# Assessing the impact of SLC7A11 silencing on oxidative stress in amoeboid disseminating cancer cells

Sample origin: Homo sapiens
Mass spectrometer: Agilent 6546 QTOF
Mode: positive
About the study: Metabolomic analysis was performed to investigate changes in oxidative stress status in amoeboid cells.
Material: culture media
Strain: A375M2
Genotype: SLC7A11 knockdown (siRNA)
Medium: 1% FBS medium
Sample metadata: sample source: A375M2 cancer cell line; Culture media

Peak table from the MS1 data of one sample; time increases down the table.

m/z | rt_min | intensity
801.108 | 6.71 | 7.1e3
138.054 | 6.71 | 6.5e3
977.078 | 6.71 | 5.9e3
231.096 | 6.73 | 3.7e4
123.067 | 6.73 | 2.6e4
107.072 | 6.73 | 1.8e4
137.046 | 6.73 | 1.4e4
253.078 | 6.73 | 1.3e4
105.044 | 6.73 | 1.2e4
157.096 | 6.73 | 1.2e4
540.157 | 6.73 | 1.0e4
445.005 | 6.73 | 9.8e3
785.142 | 6.73 | 7.3e3
153.039 | 6.74 | 9.3e3
110.034 | 6.74 | 7.2e3
118.085 | 6.74 | 6.0e3
241.153 | 6.76 | 2.6e4
263.112 | 6.76 | 1.1e4
574.216 | 6.76 | 9.8e3
304.184 | 6.76 | 9.6e3
138.102 | 6.76 | 8.5e3
202.178 | 6.76 | 8.1e3
155.068 | 6.76 | 7.0e3
107.060 | 6.76 | 6.3e3
164.081 | 6.78 | 2.6e4
120.055 | 6.78 | 1.8e4
108.055 | 6.78 | 1.6e4
207.122 | 6.78 | 8.8e3
193.106 | 6.78 | 6.9e3
590.183 | 6.78 | 6.8e3
218.090 | 6.78 | 5.5e3
204.132 | 6.79 | 2.2e4
495.032 | 6.79 | 1.8e4
111.054 | 6.79 | 1.4e4
517.013 | 6.79 | 9.1e3
139.049 | 6.79 | 8.8e3
319.073 | 6.79 | 7.2e3
224.100 | 6.79 | 5.5e3
197.127 | 6.81 | 3.8e4
158.091 | 6.81 | 2.1e4
256.175 | 6.81 | 2.0e4
175.117 | 6.81 | 1.6e4
514.073 | 6.81 | 1.4e4
344.128 | 6.81 | 1.3e4
116.070 | 6.81 | 9.5e3
450.162 | 6.81 | 9.3e3
112.086 | 6.81 | 9.1e3
169.132 | 6.81 | 8.9e3
602.260 | 6.81 | 5.5e3
599.322 | 6.83 | 3.0e4
325.086 | 6.83 | 2.3e4
258.143 | 6.83 | 2.3e4
142.085 | 6.83 | 1.1e4
174.110 | 6.83 | 1.0e4
213.121 | 6.83 | 1.0e4
383.958 | 6.84 | 1.0e4
456.824 | 6.84 | 9.1e3
174.122 | 6.84 | 7.1e3
170.099 | 6.84 | 6.6e3
307.145 | 6.84 | 6.1e3
383.965 | 6.84 | 5.6e3
220.933 | 6.86 | 3.6e4
367.992 | 6.86 | 2.9e4
412.861 | 6.86 | 2.6e4
216.053 | 6.86 | 2.5e4
176.064 | 6.86 | 2.4e4
499.085 | 6.86 | 2.1e4
477.104 | 6.86 | 1.9e4
242.915 | 6.86 | 1.8e4
301.075 | 6.86 | 1.4e4
202.923 | 6.86 | 1.4e4
330.033 | 6.86 | 1.4e4
352.014 | 6.86 | 1.1e4
418.877 | 6.86 | 9.9e3
768.347 | 6.86 | 9.3e3
426.152 | 6.86 | 8.2e3
565.935 | 6.86 | 7.5e3
543.953 | 6.86 | 7.2e3
237.083 | 6.86 | 7.1e3
319.078 | 6.86 | 7.0e3
476.198 | 6.86 | 7.0e3
259.065 | 6.86 | 6.1e3
521.971 | 6.86 | 5.6e3
154.083 | 6.88 | 3.3e4
285.164 | 6.88 | 2.5e4
416.258 | 6.88 | 2.5e4
434.843 | 6.88 | 1.3e4
454.216 | 6.88 | 1.1e4
200.075 | 6.88 | 9.1e3
440.859 | 6.88 | 8.9e3
389.973 | 6.88 | 7.9e3
308.063 | 6.88 | 7.3e3
515.051 | 6.88 | 7.0e3
361.982 | 6.88 | 6.9e3
610.805 | 6.88 | 6.7e3
521.066 | 6.88 | 6.6e3
588.823 | 6.88 | 6.5e3
632.787 | 6.88 | 6.4e3
295.067 | 6.88 | 6.0e3
470.182 | 6.88 | 5.8e3
